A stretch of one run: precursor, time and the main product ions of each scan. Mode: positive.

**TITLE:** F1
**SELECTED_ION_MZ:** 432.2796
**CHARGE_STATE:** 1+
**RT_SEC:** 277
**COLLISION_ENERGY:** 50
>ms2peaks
94.7915 (100)
146.6499 (98)
209.0596 (83)
79.3564 (82)
157.3348 (80)
89.6255 (76)
91.3369 (69)
$$$$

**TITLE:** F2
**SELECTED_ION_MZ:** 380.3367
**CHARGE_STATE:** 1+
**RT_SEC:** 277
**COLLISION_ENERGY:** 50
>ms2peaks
291.6130 (100)
113.4492 (99)
98.9893 (98)
228.4207 (89)
238.9332 (88)
70.6079 (87)
89.0599 (81)
$$$$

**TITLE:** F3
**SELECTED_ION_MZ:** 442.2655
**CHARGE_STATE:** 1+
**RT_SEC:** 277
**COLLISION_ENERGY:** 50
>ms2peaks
70.0652 (100)
212.1026 (55)
349.0714 (41)
404.2840 (39)
267.1220 (36)
438.2744 (35)
191.1907 (33)
125.9923 (32)
$$$$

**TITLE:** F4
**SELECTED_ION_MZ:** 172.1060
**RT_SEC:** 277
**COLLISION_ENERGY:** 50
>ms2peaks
126.1008 (100)
109.0743 (10)
67.0541 (4)
172.1068 (4)
109.1015 (3)
$$$$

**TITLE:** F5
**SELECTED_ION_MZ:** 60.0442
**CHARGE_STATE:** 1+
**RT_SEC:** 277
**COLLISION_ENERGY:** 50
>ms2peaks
60.0443 (100)
43.0178 (36)
42.0337 (1)
$$$$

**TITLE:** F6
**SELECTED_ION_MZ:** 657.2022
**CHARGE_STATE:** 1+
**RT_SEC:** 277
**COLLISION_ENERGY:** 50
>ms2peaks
228.4226 (100)
130.9643 (85)
122.4874 (82)
92.8710 (75)
82.6552 (65)
$$$$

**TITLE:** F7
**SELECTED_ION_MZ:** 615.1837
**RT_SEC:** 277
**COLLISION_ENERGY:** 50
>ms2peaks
615.1829 (100)
556.1683 (74)
497.1565 (69)
496.1479 (41)
557.1660 (17)
482.1327 (14)
498.1504 (12)
495.1478 (11)
483.1335 (6)
556.2670 (6)
132.9859 (6)
393.9322 (5)
$$$$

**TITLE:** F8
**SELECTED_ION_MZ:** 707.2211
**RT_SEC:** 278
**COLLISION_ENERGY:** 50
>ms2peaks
617.1791 (100)
558.1694 (90)
469.5063 (44)
153.1700 (40)
$$$$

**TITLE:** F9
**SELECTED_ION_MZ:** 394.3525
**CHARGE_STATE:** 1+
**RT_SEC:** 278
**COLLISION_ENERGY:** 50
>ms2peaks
110.5556 (100)
228.4288 (93)
56.3544 (91)
$$$$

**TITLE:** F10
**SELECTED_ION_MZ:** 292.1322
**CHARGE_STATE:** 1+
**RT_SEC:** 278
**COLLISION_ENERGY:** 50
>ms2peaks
60.0808 (100)
115.7922 (74)
136.1410 (65)
102.1985 (63)
166.2459 (59)
117.9755 (57)
$$$$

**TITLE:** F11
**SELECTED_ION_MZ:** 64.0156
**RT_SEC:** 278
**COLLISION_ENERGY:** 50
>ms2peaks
40.9372 (100)
53.3789 (82)
52.9155 (78)
56.2362 (77)
44.3150 (77)
45.9313 (77)
46.7382 (76)
40.5150 (72)
52.4481 (72)
60.7166 (72)
50.1961 (71)
43.8497 (71)
61.8609 (71)
45.6109 (70)
46.5404 (70)
54.3643 (69)
49.5881 (68)
41.5717 (68)
$$$$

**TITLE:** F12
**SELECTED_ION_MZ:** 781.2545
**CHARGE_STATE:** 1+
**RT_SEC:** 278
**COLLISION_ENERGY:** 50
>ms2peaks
616.1757 (100)
557.1626 (73)
498.1501 (52)
497.1422 (40)
483.1252 (11)
482.1188 (4)
$$$$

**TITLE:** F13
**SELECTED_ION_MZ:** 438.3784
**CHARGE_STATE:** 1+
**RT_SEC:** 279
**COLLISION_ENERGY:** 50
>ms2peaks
89.0595 (100)
261.9199 (84)
52.0129 (75)
54.9614 (75)
$$$$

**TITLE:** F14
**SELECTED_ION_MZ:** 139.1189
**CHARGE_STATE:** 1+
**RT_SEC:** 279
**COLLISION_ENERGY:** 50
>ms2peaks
139.1227 (100)
92.1101 (98)
121.0402 (36)
47.0534 (19)
$$$$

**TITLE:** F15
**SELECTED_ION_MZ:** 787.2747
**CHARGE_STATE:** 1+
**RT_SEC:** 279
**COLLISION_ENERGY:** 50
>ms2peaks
616.1764 (100)
557.1586 (75)
498.1516 (59)
497.1421 (39)
483.1304 (12)
334.2784 (11)
85.0897 (10)
162.2114 (9)
$$$$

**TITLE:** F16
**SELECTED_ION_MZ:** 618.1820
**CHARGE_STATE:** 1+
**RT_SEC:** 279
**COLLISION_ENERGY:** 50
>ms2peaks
501.1417 (100)
560.1606 (82)
500.1518 (44)
499.1473 (18)
486.1169 (10)
485.1255 (10)
232.1539 (7)
98.0696 (7)
$$$$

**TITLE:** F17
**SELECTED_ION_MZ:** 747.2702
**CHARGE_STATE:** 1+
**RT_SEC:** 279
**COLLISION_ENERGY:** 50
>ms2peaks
616.1758 (100)
498.1516 (52)
557.1616 (51)
497.1408 (35)
589.3834 (13)
132.0855 (11)
117.9864 (11)
$$$$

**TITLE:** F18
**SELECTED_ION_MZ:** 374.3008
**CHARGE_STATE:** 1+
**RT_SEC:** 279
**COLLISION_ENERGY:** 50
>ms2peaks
171.3862 (100)
56.8636 (92)
103.4288 (91)
91.5868 (88)
$$$$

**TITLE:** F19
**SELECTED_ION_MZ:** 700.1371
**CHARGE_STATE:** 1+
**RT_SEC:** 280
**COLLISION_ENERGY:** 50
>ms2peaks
171.5593 (100)
683.1415 (96)
126.0748 (90)
262.4229 (90)
141.5401 (90)
103.9191 (81)
145.4266 (77)
$$$$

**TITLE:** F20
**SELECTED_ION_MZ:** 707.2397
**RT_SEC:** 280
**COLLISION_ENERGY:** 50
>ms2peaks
617.1768 (100)
498.1479 (71)
640.1761 (50)
558.1667 (46)
$$$$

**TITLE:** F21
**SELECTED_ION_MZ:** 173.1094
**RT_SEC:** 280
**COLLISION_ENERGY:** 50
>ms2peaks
127.1044 (100)
126.1004 (52)
109.0757 (37)
108.0167 (35)
$$$$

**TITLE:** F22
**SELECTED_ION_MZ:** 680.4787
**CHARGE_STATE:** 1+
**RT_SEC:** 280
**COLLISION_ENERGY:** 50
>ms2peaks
202.0419 (100)
114.7554 (91)
128.3194 (85)
205.4919 (84)
$$$$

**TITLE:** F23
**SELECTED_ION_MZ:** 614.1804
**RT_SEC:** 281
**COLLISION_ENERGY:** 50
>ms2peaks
614.1798 (100)
555.1671 (83)
496.1537 (75)
495.1465 (46)
481.1302 (14)
480.1267 (9)
466.1078 (4)
494.1394 (4)
496.0611 (4)
479.1169 (3)
$$$$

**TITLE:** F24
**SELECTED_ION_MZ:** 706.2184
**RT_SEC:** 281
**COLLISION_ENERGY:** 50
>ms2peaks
616.1723 (100)
498.1506 (60)
557.1645 (60)
483.1310 (23)
357.8005 (17)
$$$$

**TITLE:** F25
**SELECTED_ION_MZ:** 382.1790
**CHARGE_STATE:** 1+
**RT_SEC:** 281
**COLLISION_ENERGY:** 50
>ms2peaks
185.0988 (100)
126.0250 (55)
68.9404 (27)
110.8607 (23)
131.0528 (22)
62.0113 (22)
$$$$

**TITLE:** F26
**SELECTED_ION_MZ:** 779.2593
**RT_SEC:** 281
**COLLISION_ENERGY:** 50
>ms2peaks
614.1832 (100)
496.1533 (73)
555.1685 (72)
495.1472 (22)
150.1460 (15)
$$$$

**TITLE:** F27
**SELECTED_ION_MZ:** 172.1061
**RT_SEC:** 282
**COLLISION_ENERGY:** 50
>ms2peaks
126.1008 (100)
109.0743 (9)
172.1062 (3)
$$$$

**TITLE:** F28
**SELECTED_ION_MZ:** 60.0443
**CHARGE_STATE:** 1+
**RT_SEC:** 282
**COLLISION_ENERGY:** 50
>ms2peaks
60.0443 (100)
43.0178 (35)
42.0337 (2)
$$$$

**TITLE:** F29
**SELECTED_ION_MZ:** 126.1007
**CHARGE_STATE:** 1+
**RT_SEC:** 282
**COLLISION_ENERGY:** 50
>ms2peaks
126.1008 (100)
109.0744 (31)
99.0900 (4)
97.0748 (3)
$$$$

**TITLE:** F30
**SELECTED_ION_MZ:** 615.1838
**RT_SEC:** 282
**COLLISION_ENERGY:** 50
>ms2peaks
615.1834 (100)
497.1552 (70)
556.1708 (70)
496.1510 (52)
498.1529 (15)
482.1346 (15)
481.1267 (13)
555.1637 (10)
495.1408 (8)
467.1167 (6)
557.1590 (6)
158.8851 (5)
259.7964 (5)
331.2661 (5)
298.3503 (4)
308.7400 (4)
$$$$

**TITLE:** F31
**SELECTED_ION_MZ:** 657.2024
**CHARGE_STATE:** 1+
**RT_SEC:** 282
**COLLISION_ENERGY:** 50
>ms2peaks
229.7793 (100)
498.0392 (97)
190.1318 (88)
136.9033 (82)
$$$$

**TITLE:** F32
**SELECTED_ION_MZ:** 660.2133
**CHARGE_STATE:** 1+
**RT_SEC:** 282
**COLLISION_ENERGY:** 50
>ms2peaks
616.1763 (100)
557.1626 (81)
498.1516 (63)
497.1446 (31)
483.1213 (10)
628.9654 (7)
112.9539 (7)
$$$$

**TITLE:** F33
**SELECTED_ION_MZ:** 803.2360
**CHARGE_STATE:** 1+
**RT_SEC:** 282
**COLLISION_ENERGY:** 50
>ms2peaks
521.1420 (100)
594.1660 (78)
656.1669 (52)
498.1540 (35)
616.1739 (35)
638.1521 (35)
557.1660 (31)
473.4144 (29)
$$$$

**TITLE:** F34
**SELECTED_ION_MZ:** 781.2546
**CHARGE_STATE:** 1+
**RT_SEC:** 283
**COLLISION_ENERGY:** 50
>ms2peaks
616.1763 (100)
557.1631 (65)
498.1501 (48)
497.1420 (31)
483.1276 (10)
482.1168 (4)
$$$$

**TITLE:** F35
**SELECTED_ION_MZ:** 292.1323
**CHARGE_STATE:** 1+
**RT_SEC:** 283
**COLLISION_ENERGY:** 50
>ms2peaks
60.0808 (100)
201.0320 (28)
92.9067 (28)
85.9308 (27)
$$$$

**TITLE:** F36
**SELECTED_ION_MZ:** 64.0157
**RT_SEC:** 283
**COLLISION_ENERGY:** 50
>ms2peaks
58.2171 (100)
51.2052 (99)
51.2451 (86)
53.1610 (82)
$$$$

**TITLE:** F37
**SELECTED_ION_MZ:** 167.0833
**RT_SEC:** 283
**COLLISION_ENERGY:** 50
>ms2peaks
121.0843 (100)
120.0806 (16)
104.0575 (10)
$$$$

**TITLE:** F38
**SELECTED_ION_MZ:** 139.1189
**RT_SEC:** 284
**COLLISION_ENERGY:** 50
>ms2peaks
92.1102 (100)
47.0533 (11)
78.6128 (6)
53.3435 (5)
91.6668 (5)
41.4516 (4)
$$$$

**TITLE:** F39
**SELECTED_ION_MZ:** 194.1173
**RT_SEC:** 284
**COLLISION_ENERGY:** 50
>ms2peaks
135.0445 (100)
194.1179 (66)
107.0489 (49)
95.1080 (37)
94.1124 (34)
$$$$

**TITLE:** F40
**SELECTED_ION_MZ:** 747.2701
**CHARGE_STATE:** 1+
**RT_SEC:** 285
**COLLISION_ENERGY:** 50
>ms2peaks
616.1755 (100)
557.1625 (81)
498.1517 (54)
497.1418 (39)
483.1277 (13)
482.1218 (8)
657.1939 (6)
88.0716 (6)
292.8925 (5)
$$$$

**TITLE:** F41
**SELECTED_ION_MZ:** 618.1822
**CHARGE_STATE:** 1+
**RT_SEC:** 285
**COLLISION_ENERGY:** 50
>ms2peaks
501.1411 (100)
560.1620 (85)
500.1471 (45)
499.1508 (25)
498.1461 (18)
486.1253 (11)
485.1117 (10)
120.0796 (7)
137.9196 (7)
220.9206 (7)
559.1492 (7)
295.7580 (7)
579.0248 (6)
$$$$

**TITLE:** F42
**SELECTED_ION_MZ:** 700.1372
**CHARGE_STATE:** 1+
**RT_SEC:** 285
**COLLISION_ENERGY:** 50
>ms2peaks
132.7702 (100)
160.9998 (93)
214.2090 (90)
$$$$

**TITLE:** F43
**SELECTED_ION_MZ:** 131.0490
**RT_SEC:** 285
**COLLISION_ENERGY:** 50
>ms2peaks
103.0542 (100)
86.0966 (19)
108.7515 (9)
122.3124 (9)
$$$$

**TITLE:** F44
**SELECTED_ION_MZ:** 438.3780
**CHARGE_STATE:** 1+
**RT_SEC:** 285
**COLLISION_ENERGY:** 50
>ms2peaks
89.0599 (100)
135.3556 (80)
54.7742 (77)
420.4578 (77)
111.6665 (69)
59.1096 (69)
$$$$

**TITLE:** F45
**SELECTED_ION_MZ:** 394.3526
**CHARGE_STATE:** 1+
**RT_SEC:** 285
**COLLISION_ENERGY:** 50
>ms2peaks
394.3484 (100)
167.9076 (83)
221.8944 (73)
119.9025 (71)
82.9030 (69)
110.1008 (67)
$$$$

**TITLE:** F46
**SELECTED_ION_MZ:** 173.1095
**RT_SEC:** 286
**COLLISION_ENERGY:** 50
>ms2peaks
127.1051 (100)
126.1008 (50)
94.3637 (19)
52.2586 (17)
62.3912 (16)
113.0695 (16)
62.7803 (15)
83.5754 (15)
92.4835 (15)
66.4192 (14)
44.2744 (14)
$$$$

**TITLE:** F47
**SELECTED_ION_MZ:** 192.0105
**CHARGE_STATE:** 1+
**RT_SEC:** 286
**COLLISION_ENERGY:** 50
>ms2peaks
45.0335 (100)
146.1174 (63)
58.0651 (56)
60.0812 (55)
161.1680 (49)
172.8258 (49)
$$$$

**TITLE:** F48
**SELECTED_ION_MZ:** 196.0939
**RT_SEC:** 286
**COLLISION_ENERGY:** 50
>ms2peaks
126.3876 (100)
44.3814 (81)
52.5732 (77)
57.4857 (74)
$$$$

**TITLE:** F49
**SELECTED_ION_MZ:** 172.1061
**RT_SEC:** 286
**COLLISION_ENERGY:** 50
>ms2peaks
126.1008 (100)
109.0742 (9)
172.1062 (3)
$$$$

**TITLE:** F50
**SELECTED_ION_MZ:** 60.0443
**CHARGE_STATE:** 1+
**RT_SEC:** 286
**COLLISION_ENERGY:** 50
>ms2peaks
60.0443 (100)
43.0178 (35)
42.0338 (1)
$$$$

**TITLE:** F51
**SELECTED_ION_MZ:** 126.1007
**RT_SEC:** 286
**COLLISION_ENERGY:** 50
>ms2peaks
126.1009 (100)
109.0742 (33)
99.0897 (5)
97.0746 (4)
94.9497 (2)
$$$$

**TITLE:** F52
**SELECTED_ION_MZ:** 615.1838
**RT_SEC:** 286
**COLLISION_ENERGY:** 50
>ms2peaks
615.1831 (100)
556.1703 (71)
497.1564 (67)
496.1496 (54)
482.1320 (17)
498.1500 (14)
481.1304 (12)
495.1473 (10)
557.1624 (6)
77.0265 (6)
240.0319 (5)
153.1949 (4)
$$$$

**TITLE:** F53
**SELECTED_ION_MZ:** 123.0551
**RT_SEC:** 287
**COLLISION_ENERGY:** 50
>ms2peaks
123.0552 (100)
80.0497 (21)
$$$$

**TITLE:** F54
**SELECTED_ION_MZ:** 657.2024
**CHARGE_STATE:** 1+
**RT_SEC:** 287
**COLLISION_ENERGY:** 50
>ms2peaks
198.9695 (100)
218.8533 (91)
76.4002 (88)
$$$$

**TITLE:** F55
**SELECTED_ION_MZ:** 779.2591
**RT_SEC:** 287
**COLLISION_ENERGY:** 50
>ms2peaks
614.1809 (100)
555.1680 (98)
496.1566 (59)
495.1459 (49)
481.1299 (17)
238.7428 (13)
336.7483 (12)
113.0621 (12)
$$$$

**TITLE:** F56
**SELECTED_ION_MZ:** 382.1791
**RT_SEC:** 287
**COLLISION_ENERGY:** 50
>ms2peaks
185.0986 (100)
126.0249 (39)
63.6706 (31)
65.3600 (30)
337.4535 (30)
329.0342 (29)
68.2962 (29)
67.6712 (28)
$$$$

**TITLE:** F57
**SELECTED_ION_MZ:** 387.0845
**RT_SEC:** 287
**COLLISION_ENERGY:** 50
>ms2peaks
223.0147 (100)
119.7294 (52)
101.7696 (51)
178.0169 (50)
$$$$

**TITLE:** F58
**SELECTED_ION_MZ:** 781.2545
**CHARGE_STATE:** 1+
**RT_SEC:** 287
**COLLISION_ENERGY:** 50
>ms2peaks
616.1759 (100)
557.1629 (66)
498.1497 (45)
497.1419 (31)
483.1266 (10)
482.1176 (4)
468.1011 (3)
$$$$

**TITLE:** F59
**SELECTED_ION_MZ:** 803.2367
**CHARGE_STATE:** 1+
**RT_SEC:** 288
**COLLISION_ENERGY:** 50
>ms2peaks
521.1397 (100)
594.1686 (80)
498.1482 (50)
638.1605 (37)
656.1744 (32)
181.9728 (23)
117.0397 (22)
$$$$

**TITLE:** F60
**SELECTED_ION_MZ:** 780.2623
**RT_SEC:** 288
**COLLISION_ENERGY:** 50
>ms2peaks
615.1843 (100)
556.1735 (59)
496.1494 (54)
497.1577 (53)
552.8522 (25)
319.7687 (25)
508.1425 (25)
$$$$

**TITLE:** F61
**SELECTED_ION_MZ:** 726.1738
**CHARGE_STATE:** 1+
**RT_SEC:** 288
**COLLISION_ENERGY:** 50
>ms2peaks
594.1855 (100)
529.1948 (90)
588.9882 (90)
177.0909 (88)
$$$$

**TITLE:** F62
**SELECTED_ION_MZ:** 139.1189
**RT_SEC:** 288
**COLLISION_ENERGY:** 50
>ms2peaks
92.1102 (100)
47.0532 (13)
46.0643 (5)
121.0393 (3)
$$$$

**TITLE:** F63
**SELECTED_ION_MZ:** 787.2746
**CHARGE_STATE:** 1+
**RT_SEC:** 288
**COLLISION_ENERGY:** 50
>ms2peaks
616.1764 (100)
557.1620 (74)
498.1491 (51)
497.1414 (34)
482.1171 (9)
483.1267 (9)
98.9747 (5)
306.6771 (4)
$$$$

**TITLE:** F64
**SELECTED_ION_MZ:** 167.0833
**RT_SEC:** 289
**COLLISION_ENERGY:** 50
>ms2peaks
121.0843 (100)
120.0807 (15)
104.0575 (10)
$$$$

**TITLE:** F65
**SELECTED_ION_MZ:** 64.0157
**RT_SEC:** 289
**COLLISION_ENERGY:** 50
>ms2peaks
53.5903 (100)
55.4041 (78)
$$$$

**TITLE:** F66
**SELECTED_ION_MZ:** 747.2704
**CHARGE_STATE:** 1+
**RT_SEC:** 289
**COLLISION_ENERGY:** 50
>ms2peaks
616.1763 (100)
557.1636 (80)
498.1496 (58)
497.1428 (38)
483.1313 (11)
482.1199 (5)
467.0932 (4)
$$$$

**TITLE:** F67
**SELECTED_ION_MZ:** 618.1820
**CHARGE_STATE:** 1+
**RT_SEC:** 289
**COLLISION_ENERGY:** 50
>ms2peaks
501.1416 (100)
560.1628 (74)
500.1501 (39)
499.1488 (22)
559.1654 (9)
486.1226 (9)
498.1443 (7)
299.3203 (6)
81.8987 (6)
177.2151 (6)
472.2861 (5)
229.1100 (5)
$$$$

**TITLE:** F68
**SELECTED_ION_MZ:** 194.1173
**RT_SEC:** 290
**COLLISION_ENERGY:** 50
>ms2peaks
135.0439 (100)
58.0652 (82)
194.1177 (66)
147.1918 (52)
$$$$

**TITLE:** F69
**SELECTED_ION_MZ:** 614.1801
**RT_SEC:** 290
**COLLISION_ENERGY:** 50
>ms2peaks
614.1807 (100)
496.1547 (89)
555.1674 (87)
495.1465 (60)
481.1324 (17)
480.1230 (9)
466.1098 (5)
494.1352 (5)
496.0606 (4)
465.1029 (3)
$$$$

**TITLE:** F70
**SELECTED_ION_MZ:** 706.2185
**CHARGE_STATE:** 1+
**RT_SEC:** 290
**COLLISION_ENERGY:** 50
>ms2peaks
616.1808 (100)
557.1652 (66)
498.1531 (50)
289.0414 (22)
$$$$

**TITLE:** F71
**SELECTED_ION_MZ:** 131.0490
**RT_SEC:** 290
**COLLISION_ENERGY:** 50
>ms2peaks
103.0542 (100)
86.0963 (67)
44.0494 (9)
88.0755 (6)
$$$$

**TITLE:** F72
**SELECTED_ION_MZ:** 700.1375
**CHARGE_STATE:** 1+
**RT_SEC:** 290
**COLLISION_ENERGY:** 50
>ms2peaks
331.5598 (100)
364.3133 (98)
197.6608 (98)
115.0323 (92)
$$$$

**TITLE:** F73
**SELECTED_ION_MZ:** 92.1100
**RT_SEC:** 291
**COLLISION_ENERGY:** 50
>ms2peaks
47.0533 (100)
92.1102 (85)
46.0642 (77)
83.3434 (56)
87.2322 (36)
$$$$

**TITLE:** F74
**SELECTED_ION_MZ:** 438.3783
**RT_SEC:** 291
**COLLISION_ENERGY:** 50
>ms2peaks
89.0598 (100)
56.9149 (74)
69.9479 (73)
319.7843 (67)
$$$$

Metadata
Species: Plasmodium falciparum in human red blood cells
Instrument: Thermo Orbitrap Exploris 240
Material: red blood cells
Treatment: vehicle (DMSO)
Time: 12 h
Health: infected
Strain: PfD7-GFP
This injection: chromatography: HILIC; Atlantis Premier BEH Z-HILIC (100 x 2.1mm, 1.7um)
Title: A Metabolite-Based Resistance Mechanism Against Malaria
